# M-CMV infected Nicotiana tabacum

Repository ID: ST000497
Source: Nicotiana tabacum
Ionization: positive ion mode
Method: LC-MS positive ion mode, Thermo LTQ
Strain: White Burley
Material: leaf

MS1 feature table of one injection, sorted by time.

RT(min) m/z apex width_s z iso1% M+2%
6.12 684.4 1.7e4 11 - - -
6.12 536.3 1.7e4 12 - - -
6.12 991.9 1.4e4 9 - - -
6.12 468.2 1.4e4 2 - - -
6.12 495.5 1.3e4 2 - - -
6.12 841.2 1.3e4 4 - - -
6.13 903.8 5.7e4 4 - - -
6.13 695.2 4.6e4 4 1 45 -
6.13 454.2 4.5e4 3 1 30 -
6.13 801.2 3.6e4 4 - - -
6.13 440.3 3.6e4 2 1 47 -
6.13 556.8 3.5e4 4 - - -
6.13 620.8 2.9e4 3 1 35 -
6.13 823.7 2.2e4 9 - - -
6.13 873.6 2.0e4 3 - - -
6.13 882.2 1.9e4 4 - - -
6.13 482.4 1.9e4 4 - - -
6.13 999.6 1.6e4 3 - - -
6.13 574.7 1.6e4 1 - - -
6.13 178.1 1.4e4 4 - - -
6.13 837.9 1.4e4 8 - - -
6.13 598.6 1.4e4 4 - - -
6.13 846.6 2.1e4 16 - - -
6.14 613.4 6.4e4 3 1 64 -
6.14 713.6 4.3e4 3 - - -
6.14 901.8 2.6e4 13 - - -
6.15 907.3 5.6e4 12 1 91 -
6.15 862.7 3.2e4 3 - - -
6.15 919.7 3.1e4 2 1 66 -
6.15 705.8 3.0e4 5 - - -
6.15 981.2 2.8e4 10 - - -
6.15 589.8 1.4e4 3 - - -
6.15 793.9 2.3e4 4 - - -
6.15 984.1 2.3e4 4 - - -
6.15 795.6 2.0e4 5 - - -
6.15 874.5 1.9e4 4 - - -
6.15 825.7 1.9e4 7 - - -
6.15 987.2 1.9e4 3 - - -
6.15 846.0 1.7e4 3 - - -
6.15 444.3 1.6e4 4 - - -
